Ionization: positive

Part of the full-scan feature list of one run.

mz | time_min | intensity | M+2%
351.199 | 3.14 | 1.2e4 | -
359.183 | 3.14 | 8.9e3 | -
713.682 | 3.15 | 6.8e3 | -
217.107 | 3.15 | 9.3e3 | -
239.088 | 3.16 | 4.0e4 | -
229.139 | 3.16 | 1.3e4 | -
182.191 | 3.17 | 1.0e5 | -
272.933 | 3.17 | 8.6e3 | -
241.105 | 3.18 | 1.8e4 | -
740.462 | 3.19 | 5.6e4 | -
745.415 | 3.19 | 2.6e4 | -
370.736 | 3.19 | 2.4e4 | -
362.222 | 3.19 | 1.2e4 | -
379.250 | 3.19 | 1.2e4 | -
381.195 | 3.19 | 1.0e4 | -
381.726 | 3.19 | 8.5e3 | -
229.142 | 3.20 | 1.1e4 | -
430.242 | 3.21 | 3.7e4 | -
784.489 | 3.23 | 5.2e4 | -
392.748 | 3.23 | 3.1e4 | -
401.263 | 3.23 | 2.4e4 | -
789.443 | 3.23 | 2.3e4 | -
403.739 | 3.23 | 1.6e4 | -
395.226 | 3.23 | 1.3e4 | -
403.209 | 3.23 | 1.2e4 | -
384.236 | 3.23 | 1.1e4 | -
406.216 | 3.23 | 7.2e3 | -
197.172 | 3.24 | 1.1e4 | -
97.992 | 3.24 | 4.6e4 | -
232.169 | 3.25 | 6.7e3 | -
622.346 | 3.26 | 6.5e3 | -
259.203 | 3.27 | 2.1e4 | -
203.063 | 3.27 | 1.1e4 | -
428.226 | 3.27 | 9.0e3 | -
828.514 | 3.27 | 4.1e4 | -
423.276 | 3.27 | 4.0e4 | -
414.762 | 3.27 | 3.4e4 | -
425.753 | 3.27 | 2.4e4 | -
833.468 | 3.27 | 2.0e4 | -
417.239 | 3.27 | 1.2e4 | -
425.222 | 3.27 | 1.2e4 | -
406.250 | 3.28 | 9.0e3 | -
272.936 | 3.28 | 8.2e3 | -
231.907 | 3.29 | 6.4e3 | -
299.108 | 3.30 | 2.3e4 | -
406.652 | 3.31 | 9.1e3 | -
445.290 | 3.31 | 6.6e4 | -
447.764 | 3.31 | 3.4e4 | -
436.773 | 3.31 | 3.3e4 | -
877.493 | 3.31 | 1.8e4 | 12
744.680 | 3.31 | 1.3e4 | -
447.236 | 3.31 | 1.2e4 | -
819.154 | 3.31 | 1.1e4 | -
439.251 | 3.31 | 9.7e3 | -
450.242 | 3.31 | 9.2e3 | -
428.260 | 3.31 | 8.7e3 | -
872.537 | 3.32 | 3.5e4 | 10
819.047 | 3.32 | 1.4e4 | -
909.939 | 3.32 | 8.2e3 | -
819.351 | 3.32 | 7.9e3 | -
744.956 | 3.32 | 7.2e3 | -
285.131 | 3.32 | 1.7e4 | -
712.083 | 3.32 | 9.0e3 | -
910.052 | 3.32 | 8.1e3 | -
682.709 | 3.32 | 6.8e3 | -
705.308 | 3.33 | 2.9e4 | -
185.114 | 3.33 | 2.4e4 | -
650.979 | 3.33 | 1.5e4 | -
705.479 | 3.33 | 1.5e4 | -
744.864 | 3.33 | 1.0e4 | -
909.827 | 3.33 | 7.3e3 | -
769.154 | 3.33 | 4.1e4 | -
769.339 | 3.33 | 3.7e4 | -
846.064 | 3.33 | 2.9e4 | -
846.169 | 3.33 | 2.5e4 | -
769.519 | 3.33 | 2.0e4 | -
766.703 | 3.33 | 1.1e4 | -
939.626 | 3.33 | 8.1e3 | -
651.288 | 3.33 | 6.9e3 | -
705.142 | 3.34 | 4.0e4 | -
769.249 | 3.34 | 4.0e4 | -
846.266 | 3.34 | 1.9e4 | -
769.704 | 3.34 | 8.2e3 | -
467.301 | 3.35 | 8.1e4 | -
469.777 | 3.35 | 4.0e4 | -
458.789 | 3.35 | 3.1e4 | -
916.564 | 3.35 | 3.0e4 | 11
921.519 | 3.35 | 1.6e4 | -
469.248 | 3.35 | 1.2e4 | -
472.257 | 3.35 | 1.1e4 | -
450.276 | 3.35 | 8.9e3 | -
461.265 | 3.35 | 7.9e3 | -
240.150 | 3.35 | 2.1e4 | -
536.279 | 3.36 | 1.3e4 | -
939.950 | 3.36 | 2.0e4 | -
940.069 | 3.36 | 1.9e4 | -
279.092 | 3.36 | 8.5e3 | -
940.406 | 3.36 | 7.4e3 | -
940.295 | 3.37 | 1.1e4 | -
940.182 | 3.37 | 1.4e4 | -
489.312 | 3.38 | 1.0e5 | -
491.791 | 3.38 | 4.6e4 | -
480.802 | 3.38 | 2.9e4 | -
960.589 | 3.38 | 2.7e4 | -
965.544 | 3.38 | 1.4e4 | -
494.269 | 3.38 | 1.2e4 | -
491.259 | 3.38 | 1.1e4 | -
472.287 | 3.38 | 9.0e3 | -
483.277 | 3.38 | 7.1e3 | -
755.420 | 3.39 | 1.4e4 | -
566.563 | 3.39 | 7.0e3 | -
926.829 | 3.39 | 6.2e3 | -
830.354 | 3.39 | 4.9e4 | -
830.459 | 3.39 | 4.8e4 | -
755.055 | 3.39 | 4.0e4 | -
922.618 | 3.39 | 3.3e4 | -
922.507 | 3.39 | 3.1e4 | -
830.660 | 3.39 | 3.0e4 | -
922.395 | 3.39 | 2.9e4 | -
922.843 | 3.39 | 2.0e4 | -
692.129 | 3.39 | 1.8e4 | -
692.301 | 3.39 | 1.5e4 | -
755.235 | 3.40 | 2.3e4 | -
834.251 | 3.40 | 6.6e3 | -
513.804 | 3.42 | 6.0e4 | -
502.816 | 3.42 | 2.9e4 | -
516.284 | 3.42 | 1.4e4 | -
494.302 | 3.42 | 1.0e4 | -
513.272 | 3.42 | 9.9e3 | -
388.192 | 3.42 | 1.3e4 | -
505.290 | 3.42 | 7.3e3 | -
203.063 | 3.43 | 1.5e4 | -
535.817 | 3.45 | 7.3e4 | -
524.827 | 3.45 | 3.0e4 | -
535.286 | 3.45 | 1.1e4 | -
516.315 | 3.45 | 9.2e3 | -
538.797 | 3.45 | 8.2e3 | -
527.306 | 3.45 | 6.3e3 | -
546.841 | 3.47 | 3.0e4 | -
538.327 | 3.47 | 1.0e4 | -
557.301 | 3.47 | 9.9e3 | -
196.171 | 3.48 | 8.9e4 | -
560.810 | 3.48 | 8.5e3 | -
549.318 | 3.48 | 7.0e3 | -
557.829 | 3.48 | 5.9e4 | -
304.247 | 3.48 | 9.3e3 | -
587.830 | 3.50 | 6.3e3 | -
579.844 | 3.50 | 7.5e4 | -
568.853 | 3.50 | 2.7e4 | -
582.322 | 3.50 | 1.7e4 | -
560.338 | 3.50 | 1.0e4 | -
331.210 | 3.50 | 9.4e3 | -
579.309 | 3.50 | 7.6e3 | -
393.874 | 3.50 | 6.5e3 | -
298.045 | 3.52 | 5.2e4 | -
241.981 | 3.52 | 2.9e4 | -
316.055 | 3.52 | 1.8e4 | -
188.919 | 3.52 | 1.3e4 | -
194.153 | 3.52 | 1.3e4 | -
280.098 | 3.52 | 1.1e4 | -
231.907 | 3.52 | 9.3e3 | -
151.035 | 3.52 | 9.2e3 | -
184.003 | 3.52 | 1.4e4 | -
601.858 | 3.53 | 7.1e4 | -
590.867 | 3.53 | 2.7e4 | -
401.577 | 3.53 | 1.0e4 | -
582.352 | 3.53 | 1.0e4 | -
399.922 | 3.53 | 8.2e3 | -
406.899 | 3.53 | 8.1e3 | -
156.041 | 3.53 | 9.8e3 | -
408.546 | 3.53 | 8.9e3 | -
407.249 | 3.53 | 8.7e3 | -
218.212 | 3.54 | 8.9e4 | -
171.148 | 3.54 | 3.9e4 | -
712.048 | 3.55 | 6.0e4 | -
544.032 | 3.55 | 8.3e3 | -
543.777 | 3.55 | 6.6e3 | -
623.870 | 3.55 | 6.7e4 | -
612.880 | 3.55 | 2.2e4 | -
414.598 | 3.55 | 1.6e4 | -
626.346 | 3.55 | 1.5e4 | -
421.921 | 3.55 | 1.5e4 | -
416.249 | 3.55 | 1.5e4 | -
420.275 | 3.55 | 1.1e4 | -
408.925 | 3.55 | 1.0e4 | -
604.365 | 3.55 | 9.4e3 | -
423.226 | 3.55 | 8.5e3 | -
421.568 | 3.56 | 9.4e3 | -
678.575 | 3.56 | 6.6e3 | -
645.884 | 3.57 | 6.4e4 | -
430.924 | 3.57 | 2.0e4 | -
634.892 | 3.57 | 1.9e4 | -
437.898 | 3.57 | 1.0e4 | -
239.966 | 3.57 | 8.5e3 | -
429.271 | 3.58 | 2.6e4 | -
436.596 | 3.58 | 2.5e4 | -
434.949 | 3.58 | 2.4e4 | -
648.362 | 3.58 | 1.4e4 | -
423.597 | 3.58 | 1.3e4 | -
436.248 | 3.58 | 1.3e4 | -
